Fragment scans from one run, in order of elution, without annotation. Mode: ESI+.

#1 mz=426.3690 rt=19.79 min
peak_list <- data.frame(Mz = c(318.2929, 326.7365, 363.3325, 366.3396, 368.3752, 370.1336, 380.3865, 382.4146, 390.4076, 391.3477, 394.3392, 408.2847, 409.3416, 417.8236),
  abundance = c(7, 55, 8, 11, 32, 11, 8, 10, 9, 9, 10, 91, 100, 45))

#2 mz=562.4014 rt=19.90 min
peak_list <- data.frame(Mz = c(418.2587, 419.3266, 433.0329, 450.5027, 454.8130, 495.7525, 502.4372, 503.4425, 504.4883, 526.6014, 527.4789, 544.4607, 545.5371, 553.6523),
  abundance = c(25, 16, 11, 10, 10, 12, 11, 9, 17, 11, 14, 63, 100, 40))

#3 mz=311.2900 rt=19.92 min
peak_list <- data.frame(Mz = c(95.1227, 109.1159, 123.1524, 127.0896, 137.1553, 149.1174, 151.1392, 165.1566, 179.1527, 191.2185, 205.2170, 233.2530, 275.3320, 293.3055),
  abundance = c(17, 43, 27, 14, 25, 14, 100, 43, 22, 30, 18, 30, 90, 63))

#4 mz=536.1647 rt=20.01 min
peak_list <- data.frame(Mz = c(147.0650, 149.0444, 167.0549, 221.0835, 223.0630, 225.0422, 239.0940, 281.0504, 299.0609, 326.9644, 341.0168, 344.9753, 359.0276, 415.0354),
  abundance = c(4, 53, 17, 10, 9, 4, 7, 58, 100, 5, 8, 22, 16, 42))

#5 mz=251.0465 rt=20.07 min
peak_list <- data.frame(Mz = c(149.1359, 167.1851, 175.1646, 181.2245, 191.2229, 193.2332, 195.1593, 205.1943, 209.0708, 215.1746, 223.1425, 232.1942, 233.1999, 234.0809),
  abundance = c(6, 6, 13, 6, 11, 9, 6, 7, 17, 10, 7, 6, 100, 5))

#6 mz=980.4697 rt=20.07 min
peak_list <- data.frame(Mz = c(103.0387, 133.0856, 135.0806, 177.1113, 209.1151, 227.0829, 260.3227, 309.2781, 416.3685, 506.0414, 521.2198, 580.2390, 970.9825, 980.4594),
  abundance = c(43, 25, 13, 5, 8, 9, 5, 24, 4, 5, 4, 4, 5, 100))

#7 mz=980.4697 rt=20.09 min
peak_list <- data.frame(Mz = c(227.1057, 309.2581, 493.3741, 511.3509, 737.2246, 775.4867, 777.5676, 781.5781, 795.4767, 941.9164, 961.9515, 962.7502, 963.6710, 964.3284),
  abundance = c(15, 7, 100, 34, 13, 4, 73, 8, 59, 4, 7, 15, 12, 4))

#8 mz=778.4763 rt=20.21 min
peak_list <- data.frame(Mz = c(156.9228, 229.0317, 271.0327, 385.2081, 457.4197, 499.2237, 511.4396, 573.4178, 593.6747, 615.4363, 687.5427, 729.3500, 760.6278, 761.5970),
  abundance = c(69, 15, 95, 13, 8, 8, 10, 5, 9, 7, 9, 100, 10, 22))

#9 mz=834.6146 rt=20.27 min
peak_list <- data.frame(Mz = c(97.1010, 111.1166, 117.0907, 120.9658, 131.0700, 133.0856, 177.1115, 184.0727, 207.9973, 463.2174, 465.2314, 627.5339, 649.5145, 747.4880),
  abundance = c(5, 4, 14, 6, 6, 90, 20, 7, 33, 9, 5, 4, 9, 100))

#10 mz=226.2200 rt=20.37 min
peak_list <- data.frame(Mz = c(100.1153, 123.1231, 141.1649, 150.1181, 155.0507, 166.0331, 167.1045, 168.0460, 180.1787, 184.1321, 191.1593, 194.1844, 208.1241, 209.2510),
  abundance = c(13, 12, 19, 27, 7, 63, 95, 9, 6, 7, 9, 6, 100, 32))

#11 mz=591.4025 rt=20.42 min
peak_list <- data.frame(Mz = c(451.5020, 478.5246, 479.5696, 515.4412, 531.4651, 532.3002, 533.3768, 545.4664, 547.4643, 555.5064, 559.5764, 573.4958, 574.4725, 580.1612),
  abundance = c(3, 5, 5, 2, 5, 4, 100, 3, 3, 5, 4, 24, 44, 6))

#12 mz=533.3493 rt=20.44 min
peak_list <- data.frame(Mz = c(255.2986, 399.2056, 421.5193, 459.4468, 473.4526, 475.4519, 477.3125, 487.4397, 514.5497, 515.4713, 516.4836, 522.4265, 524.9099, 525.6024),
  abundance = c(20, 10, 20, 14, 20, 23, 25, 12, 9, 100, 59, 11, 49, 17))

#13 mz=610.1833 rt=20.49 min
peak_list <- data.frame(Mz = c(149.0445, 167.0549, 221.0836, 239.0941, 266.9986, 281.0504, 285.0090, 299.0610, 344.9756, 355.0689, 400.9836, 415.0356, 418.9945, 489.0545),
  abundance = c(16, 5, 25, 16, 3, 11, 28, 20, 5, 100, 10, 10, 7, 3))

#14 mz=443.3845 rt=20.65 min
peak_list <- data.frame(Mz = c(193.2358, 210.2412, 299.1408, 300.1734, 325.2617, 369.3447, 383.3041, 385.4185, 387.3619, 407.4280, 408.3690, 411.2808, 425.4396, 426.4675),
  abundance = c(9, 20, 29, 25, 9, 9, 25, 13, 22, 14, 10, 18, 100, 48))

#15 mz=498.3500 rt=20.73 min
peak_list <- data.frame(Mz = c(104.1067, 105.1101, 106.1101, 184.0726, 185.0762, 186.0770, 315.2779, 442.2170, 480.3337),
  abundance = c(53, 20, 2, 100, 43, 29, 2, 8, 16))

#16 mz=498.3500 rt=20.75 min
peak_list <- data.frame(Mz = c(104.0882, 184.0505, 185.0249, 186.0568, 441.3622, 442.3896, 478.4344, 479.4500, 480.4066, 481.3879),
  abundance = c(5, 21, 9, 5, 2, 2, 4, 39, 100, 3))

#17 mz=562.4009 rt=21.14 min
peak_list <- data.frame(Mz = c(392.4285, 450.5074, 475.3634, 499.5499, 502.4241, 503.4185, 504.5862, 506.0114, 527.4166, 530.4820, 543.5587, 544.6464, 545.4744, 550.8238),
  abundance = c(13, 8, 14, 13, 12, 12, 16, 14, 19, 9, 14, 100, 50, 16))

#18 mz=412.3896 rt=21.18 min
peak_list <- data.frame(Mz = c(271.2159, 272.2257, 283.1981, 290.2399, 333.3567, 350.3141, 352.3818, 353.3008, 367.3047, 376.3869, 377.3549, 380.3256, 394.3870, 395.3177),
  abundance = c(14, 44, 14, 20, 19, 14, 35, 14, 29, 21, 18, 14, 100, 89))

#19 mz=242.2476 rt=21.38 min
peak_list <- data.frame(Mz = c(111.1504, 182.1988, 184.1832, 189.1349, 196.1969, 197.1055, 200.1499, 206.2137, 207.2315, 212.7722, 224.2176, 225.2397, 240.1623, 242.2509),
  abundance = c(1, 1, 1, 1, 3, 1, 2, 1, 10, 1, 15, 13, 1, 100))

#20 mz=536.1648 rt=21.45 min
peak_list <- data.frame(Mz = c(147.0653, 149.0445, 167.0551, 221.0837, 223.0630, 225.0424, 239.0931, 281.0506, 299.0612, 326.9648, 341.0173, 344.9754, 359.0276, 415.0356),
  abundance = c(3, 49, 16, 11, 10, 3, 5, 60, 100, 5, 8, 21, 17, 48))

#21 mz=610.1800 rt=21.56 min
peak_list <- data.frame(Mz = c(149.0444, 167.0549, 210.1847, 221.0836, 239.0941, 253.2269, 281.0506, 285.0090, 299.0611, 344.9756, 355.0689, 400.9837, 415.0354, 418.9940),
  abundance = c(25, 7, 7, 32, 20, 9, 16, 44, 29, 8, 100, 16, 11, 9))

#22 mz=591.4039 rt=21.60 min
peak_list <- data.frame(Mz = c(296.2521, 309.3400, 427.4223, 440.4241, 479.4705, 489.2891, 515.4457, 531.4426, 533.3911, 547.4169, 555.4901, 573.4838, 574.4340, 579.9094),
  abundance = c(16, 24, 14, 29, 25, 16, 20, 20, 96, 13, 13, 87, 100, 31))

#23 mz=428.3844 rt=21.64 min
peak_list <- data.frame(Mz = c(185.1245, 208.9519, 269.2151, 270.2572, 285.1646, 315.2173, 316.3313, 318.9589, 341.0585, 372.3941, 393.3280, 396.3009, 410.4216, 411.3756),
  abundance = c(9, 16, 15, 14, 45, 7, 11, 100, 31, 8, 7, 10, 36, 57))

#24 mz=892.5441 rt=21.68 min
peak_list <- data.frame(Mz = c(229.1263, 271.0179, 283.3121, 385.2221, 403.3453, 457.3928, 499.4106, 544.3622, 571.4965, 679.5153, 687.5951, 801.5836, 843.4639, 875.7045),
  abundance = c(20, 100, 8, 21, 8, 8, 11, 22, 13, 49, 9, 11, 43, 23))

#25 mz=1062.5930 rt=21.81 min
peak_list <- data.frame(Mz = c(493.3000, 652.6074, 782.8567, 794.3040, 940.3275, 950.5723, 977.8632, 1000.6473, 1002.8003, 1018.7849, 1026.6335, 1030.8630, 1044.8572, 1045.7369),
  abundance = c(31, 24, 22, 24, 26, 26, 37, 38, 22, 24, 52, 35, 70, 100))

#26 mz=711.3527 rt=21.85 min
peak_list <- data.frame(Mz = c(651.6622, 653.3823, 654.4192, 678.5127, 679.6517, 692.5125, 693.6051, 694.5815, 701.9978, 702.7639),
  abundance = c(2, 100, 3, 6, 3, 2, 12, 5, 4, 7))

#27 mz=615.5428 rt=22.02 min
peak_list <- data.frame(Mz = c(140.1259, 364.3764, 460.5078, 461.5291, 476.5312, 477.5116, 502.5741, 503.5452, 504.5194, 505.2189),
  abundance = c(3, 3, 6, 4, 30, 19, 7, 100, 60, 3))

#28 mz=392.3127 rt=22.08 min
peak_list <- data.frame(Mz = c(192.1600, 220.1779, 221.1643, 222.1742, 236.1640, 238.1700, 250.1920, 262.1841, 264.2160, 276.2167, 290.2205, 347.3583, 374.3265, 375.3322),
  abundance = c(3, 17, 26, 12, 4, 7, 43, 10, 10, 16, 6, 14, 100, 14))

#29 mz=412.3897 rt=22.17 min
peak_list <- data.frame(Mz = c(269.1980, 281.2519, 290.2579, 296.2627, 349.3182, 352.3878, 355.2551, 365.4091, 366.3421, 370.3760, 376.4261, 377.3282, 394.3834, 395.3064),
  abundance = c(7, 8, 10, 7, 23, 88, 6, 7, 16, 20, 7, 18, 58, 100))

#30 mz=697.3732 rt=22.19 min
peak_list <- data.frame(Mz = c(103.0388, 235.1224, 255.2305, 256.2346, 269.2459, 270.2504, 343.1295, 369.1814, 377.0876, 433.1506, 577.5181, 583.2541, 611.3238, 639.3185),
  abundance = c(4, 3, 15, 8, 7, 5, 5, 37, 3, 11, 3, 12, 56, 100))

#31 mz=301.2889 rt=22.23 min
peak_list <- data.frame(Mz = c(121.0697, 133.0645, 135.1110, 147.0919, 161.1129, 175.1335, 189.2362, 203.2241, 217.1456, 219.1974, 231.2578, 245.2268, 273.2510, 283.2949),
  abundance = c(39, 35, 42, 53, 87, 100, 77, 47, 55, 81, 30, 39, 47, 61))

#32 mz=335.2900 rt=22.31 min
peak_list <- data.frame(Mz = c(109.1159, 123.1181, 151.1644, 193.2053, 221.2234, 223.2716, 237.1900, 251.2533, 265.2767, 279.3121, 299.3329, 307.3440, 317.3379, 318.3259),
  abundance = c(8, 9, 5, 6, 6, 7, 6, 8, 9, 8, 17, 9, 100, 16))

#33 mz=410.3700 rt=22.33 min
peak_list <- data.frame(Mz = c(224.2838, 238.2304, 239.2236, 251.3148, 278.2173, 279.2522, 280.1557, 282.2928, 352.3771, 353.4203, 374.4219, 391.4457, 392.3487, 393.3678),
  abundance = c(5, 5, 8, 5, 6, 12, 18, 5, 100, 5, 7, 17, 51, 21))

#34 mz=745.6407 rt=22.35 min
peak_list <- data.frame(Mz = c(227.2339, 269.2432, 270.2629, 309.2877, 392.3601, 604.7828, 633.7386, 660.3042, 687.5121, 713.6639, 727.6636, 728.6605, 737.2767, 738.5549),
  abundance = c(21, 8, 12, 39, 11, 7, 11, 8, 14, 10, 45, 100, 86, 9))

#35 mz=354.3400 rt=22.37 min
peak_list <- data.frame(Mz = c(211.1914, 212.2282, 226.2359, 227.2007, 240.2967, 301.3329, 318.3710, 319.3689, 324.3450, 336.3886, 337.3682),
  abundance = c(2, 3, 3, 3, 2, 7, 2, 25, 3, 100, 77))

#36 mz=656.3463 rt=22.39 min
peak_list <- data.frame(Mz = c(255.1856, 269.2571, 387.3892, 553.5709, 571.4965, 581.3475, 595.6801, 598.5040, 600.2778, 621.5062, 638.4590, 639.5110),
  abundance = c(93, 9, 3, 3, 2, 4, 2, 3, 9, 2, 16, 100))

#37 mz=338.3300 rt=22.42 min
peak_list <- data.frame(Mz = c(226.2275, 239.2992, 242.2846, 254.2867, 282.2924, 302.3436, 303.3409, 320.3445, 321.3059, 321.9252),
  abundance = c(2, 3, 3, 2, 2, 7, 38, 30, 100, 5))

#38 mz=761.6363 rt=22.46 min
peak_list <- data.frame(Mz = c(183.9872, 280.9981, 283.1403, 284.2325, 432.1924, 505.1446, 506.2593, 547.4003, 548.5411, 576.5466, 605.4775, 743.6956, 744.5979, 752.7389),
  abundance = c(74, 26, 77, 22, 19, 32, 22, 33, 32, 27, 18, 52, 100, 92))

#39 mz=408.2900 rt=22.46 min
peak_list <- data.frame(Mz = c(95.0853, 96.9923, 109.1007, 117.0543, 123.0797, 123.1164, 133.0856, 137.1320, 163.0955, 195.1228, 237.1478, 278.1506, 292.1677, 390.3390),
  abundance = c(2, 5, 4, 14, 2, 3, 4, 2, 3, 3, 9, 100, 4, 3))

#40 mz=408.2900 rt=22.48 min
peak_list <- data.frame(Mz = c(208.0724, 223.1407, 237.0954, 249.1393, 277.1322, 278.1385, 292.1523, 348.3017, 363.3820, 373.3911, 389.3529, 390.3332, 391.2782),
  abundance = c(2, 4, 21, 4, 5, 100, 3, 3, 8, 3, 8, 27, 29))

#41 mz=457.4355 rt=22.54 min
peak_list <- data.frame(Mz = c(209.1649, 325.2146, 373.3427, 383.3729, 397.2520, 399.4018, 401.2663, 411.4466, 413.3309, 422.4710, 425.3217, 429.4711, 439.3668, 440.4070),
  abundance = c(8, 10, 11, 15, 15, 14, 40, 8, 12, 10, 13, 17, 100, 43))

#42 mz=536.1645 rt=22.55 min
peak_list <- data.frame(Mz = c(149.0443, 167.0549, 221.0833, 223.0628, 225.0421, 239.0940, 281.0503, 281.2459, 299.0609, 326.9644, 341.0164, 344.9750, 359.0273, 415.0351),
  abundance = c(50, 15, 10, 11, 3, 6, 61, 3, 100, 5, 9, 21, 15, 48))

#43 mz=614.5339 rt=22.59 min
peak_list <- data.frame(Mz = c(140.0796, 460.4768, 475.4809, 501.4898, 502.4661, 599.6335),
  abundance = c(3, 10, 25, 9, 100, 3))

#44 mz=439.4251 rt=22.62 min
peak_list <- data.frame(Mz = c(309.2395, 317.3349, 351.4095, 352.3952, 365.2124, 379.3383, 381.4011, 383.2934, 395.2591, 403.3461, 407.4279, 421.3763, 422.4122),
  abundance = c(2, 5, 4, 100, 4, 7, 3, 6, 3, 9, 4, 52, 42))

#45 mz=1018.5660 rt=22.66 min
peak_list <- data.frame(Mz = c(283.2417, 415.3827, 493.3518, 549.5214, 613.5858, 719.5734, 777.4879, 833.6184, 875.6499, 931.5450, 983.6620, 986.8545, 1001.7599, 1002.6187),
  abundance = c(42, 5, 13, 7, 3, 4, 21, 17, 3, 3, 3, 4, 100, 3))

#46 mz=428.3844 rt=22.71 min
peak_list <- data.frame(Mz = c(98.9840, 101.0603, 111.0841, 117.9839, 129.8298, 136.9716, 153.9724, 160.8456, 161.9640, 203.1223, 208.9518, 255.2500, 316.9737, 398.0349),
  abundance = c(100, 21, 21, 20, 21, 20, 22, 24, 22, 23, 41, 23, 26, 20))

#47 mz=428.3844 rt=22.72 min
peak_list <- data.frame(Mz = c(208.8884, 269.1512, 270.2136, 298.2693, 316.3288, 318.9025, 341.0714, 365.3065, 368.3341, 372.0770, 383.4236, 393.3279, 410.3364, 411.3179),
  abundance = c(11, 14, 14, 5, 20, 100, 22, 7, 8, 5, 9, 5, 38, 59))

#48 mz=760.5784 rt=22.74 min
peak_list <- data.frame(Mz = c(97.1011, 117.0907, 124.9995, 131.0699, 133.0856, 177.1116, 184.0728),
  abundance = c(3, 6, 2, 3, 45, 10, 100))

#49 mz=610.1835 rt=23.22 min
peak_list <- data.frame(Mz = c(149.0444, 167.0548, 221.0836, 225.0418, 239.0941, 266.9980, 281.0504, 285.0089, 299.0609, 344.9755, 355.0688, 400.9835, 415.0354, 418.9941),
  abundance = c(22, 7, 30, 4, 20, 6, 15, 39, 26, 7, 100, 13, 10, 10))

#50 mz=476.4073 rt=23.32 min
peak_list <- data.frame(Mz = c(209.1660, 235.1973, 321.3297, 333.2226, 363.3709, 364.3522, 365.3529, 419.3195, 420.3874, 433.4224, 441.4633, 458.4009, 459.3882, 467.8915),
  abundance = c(4, 3, 8, 2, 5, 100, 7, 3, 7, 2, 3, 12, 17, 42))

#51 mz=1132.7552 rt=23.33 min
peak_list <- data.frame(Mz = c(99.0439, 111.0435, 133.0855, 155.0695, 171.1374, 199.1685, 227.1997, 309.2779),
  abundance = c(5, 4, 13, 4, 45, 9, 41, 100))

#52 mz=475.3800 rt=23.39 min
peak_list <- data.frame(Mz = c(321.2898, 363.2216, 364.2979, 401.3463, 415.3126, 417.4682, 419.2459, 429.4560, 456.4359, 457.3763, 458.2440, 460.4382, 466.5025, 467.3983),
  abundance = c(4, 11, 38, 5, 3, 3, 33, 2, 3, 37, 5, 2, 100, 4))

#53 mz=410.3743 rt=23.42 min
peak_list <- data.frame(Mz = c(309.1907, 350.2499, 351.3754, 352.3439, 353.2525, 354.2510, 364.3619, 366.3274, 369.2148, 374.3539, 375.3166, 391.3741, 392.3479, 393.3384),
  abundance = c(5, 17, 9, 100, 6, 5, 4, 5, 10, 21, 6, 20, 91, 44))

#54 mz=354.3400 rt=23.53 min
peak_list <- data.frame(Mz = c(97.1051, 111.1230, 227.2406, 239.2555, 241.2540, 253.2503, 255.2686, 267.2282, 301.3166, 319.3440, 336.3687, 337.3613, 338.4115),
  abundance = c(2, 2, 2, 2, 3, 2, 2, 4, 4, 30, 38, 100, 2))

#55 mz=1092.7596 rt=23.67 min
peak_list <- data.frame(Mz = c(309.2710, 335.3702, 353.3593, 397.3755, 441.3926, 529.4563, 573.4073, 767.7220, 987.7498, 1031.7690, 1075.8134),
  abundance = c(49, 6, 5, 2, 6, 5, 3, 3, 2, 3, 100))

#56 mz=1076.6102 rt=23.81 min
peak_list <- data.frame(Mz = c(283.3499, 284.1841, 297.3692, 437.4910, 481.5042, 593.4797, 818.3799, 877.7570, 991.8408, 1004.9713, 1041.3193, 1058.5974, 1059.7722, 1060.8597),
  abundance = c(100, 5, 7, 7, 5, 4, 4, 8, 5, 4, 6, 8, 58, 6))

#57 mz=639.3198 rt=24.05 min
peak_list <- data.frame(Mz = c(369.2265, 433.2337, 581.5911, 583.3789, 611.4269, 612.1107, 621.4512, 622.5670),
  abundance = c(11, 4, 4, 29, 100, 4, 8, 2))

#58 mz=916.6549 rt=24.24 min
peak_list <- data.frame(Mz = c(309.2979, 309.9887, 335.3307, 353.3561, 441.3363, 485.5165, 591.4865, 855.6675, 899.1177, 899.7753, 900.4070),
  abundance = c(49, 2, 3, 6, 6, 2, 3, 2, 11, 100, 3))

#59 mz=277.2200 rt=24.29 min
peak_list <- data.frame(Mz = c(132.1588, 135.0644, 146.1592, 149.0938, 151.0431, 161.1176, 165.0476, 175.1426, 177.2247, 203.1564, 217.1147, 221.2227, 259.2185, 277.2193),
  abundance = c(7, 9, 16, 6, 17, 7, 18, 9, 4, 13, 5, 6, 34, 100))

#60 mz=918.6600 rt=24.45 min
peak_list <- data.frame(Mz = c(90.0629, 133.0856, 134.0890, 177.1115, 309.2780, 310.2812, 311.2843, 353.3037, 354.3074, 831.5839),
  abundance = c(3, 24, 6, 3, 100, 93, 39, 2, 2, 4))

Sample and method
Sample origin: Homo sapiens
Acquired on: LTQ Orbitrap Velos
Study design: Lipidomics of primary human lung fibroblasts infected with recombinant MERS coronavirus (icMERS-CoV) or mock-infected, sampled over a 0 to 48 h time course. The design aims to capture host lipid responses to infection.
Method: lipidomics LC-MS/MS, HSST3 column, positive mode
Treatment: icMERS-CoV infection
Material: primary lung fibroblasts
Time: 12 h
Data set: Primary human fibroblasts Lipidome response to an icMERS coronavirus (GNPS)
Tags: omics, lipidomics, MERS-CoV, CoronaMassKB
